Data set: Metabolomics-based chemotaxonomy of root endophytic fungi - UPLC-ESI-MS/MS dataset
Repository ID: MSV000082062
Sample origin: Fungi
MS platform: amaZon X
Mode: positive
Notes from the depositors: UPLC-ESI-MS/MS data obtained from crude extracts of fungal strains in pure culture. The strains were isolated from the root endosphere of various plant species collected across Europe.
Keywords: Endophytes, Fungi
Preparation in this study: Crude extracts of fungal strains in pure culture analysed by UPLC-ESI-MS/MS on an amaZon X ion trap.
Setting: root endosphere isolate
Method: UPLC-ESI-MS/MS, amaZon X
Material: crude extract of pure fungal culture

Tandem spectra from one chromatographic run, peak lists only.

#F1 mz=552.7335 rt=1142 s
1. 361.886 = 100
2. 523.635 = 24
3. 492.867 = 19
4. 490.705 = 17
5. 491.681 = 16
6. 362.876 = 14
7. 492.056 = 14
8. 493.119 = 13
9. 472.070 = 11
10. 475.042 = 11
11. 491.374 = 10
12. 493.699 = 9
13. 492.243 = 9
14. 495.120 = 9
15. 495.325 = 9
16. 491.043 = 8
17. 522.642 = 8
18. 494.115 = 8
19. 473.053 = 8
20. 472.710 = 7
21. 524.119 = 7
22. 494.837 = 7

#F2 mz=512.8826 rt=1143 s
1. 484.938 = 100
2. 493.200 = 94
3. 486.036 = 85
4. 510.917 = 81
5. 490.204 = 64
6. 489.303 = 62
7. 471.545 = 61
8. 467.022 = 47
9. 497.709 = 44
10. 455.679 = 41
11. 498.744 = 39
12. 499.133 = 39
13. 494.147 = 39
14. 494.870 = 38
15. 507.501 = 35
16. 491.813 = 33
17. 494.680 = 33
18. 492.967 = 31
19. 487.966 = 31
20. 473.053 = 30
21. 325.147 = 29
22. 506.584 = 29

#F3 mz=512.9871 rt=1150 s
1. 486.593 = 100
2. 505.876 = 93
3. 508.866 = 83
4. 490.829 = 81
5. 473.970 = 81
6. 494.588 = 74
7. 493.124 = 69
8. 497.374 = 65
9. 477.459 = 57
10. 491.879 = 56
11. 484.679 = 56
12. 487.468 = 56
13. 486.932 = 53
14. 503.492 = 50
15. 481.370 = 50
16. 473.183 = 49
17. 504.021 = 49
18. 485.927 = 46
19. 497.774 = 46
20. 488.074 = 45
21. 506.825 = 45
22. 507.233 = 44

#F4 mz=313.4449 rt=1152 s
1. 267.242 = 100
2. 238.971 = 96
3. 171.179 = 93
4. 227.247 = 88
5. 271.011 = 79
6. 228.106 = 75
7. 111.121 = 63
8. 279.990 = 49
9. 296.168 = 46
10. 219.195 = 45
11. 173.073 = 45
12. 295.114 = 44
13. 123.126 = 42
14. 278.273 = 42
15. 199.116 = 41
16. 135.115 = 39
17. 139.111 = 37
18. 254.210 = 36
19. 241.070 = 35
20. 311.115 = 34
21. 202.209 = 33
22. 201.084 = 32

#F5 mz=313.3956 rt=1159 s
1. 267.175 = 100
2. 257.113 = 51
3. 251.096 = 41
4. 252.144 = 35
5. 200.991 = 27
6. 227.241 = 25
7. 164.829 = 25
8. 253.056 = 24
9. 226.941 = 24
10. 253.269 = 23
11. 197.116 = 23
12. 232.866 = 21
13. 219.116 = 19
14. 211.141 = 19
15. 295.194 = 18
16. 145.084 = 18
17. 212.116 = 18
18. 290.760 = 17
19. 239.148 = 16
20. 205.992 = 15
21. 242.979 = 14
22. 109.126 = 13
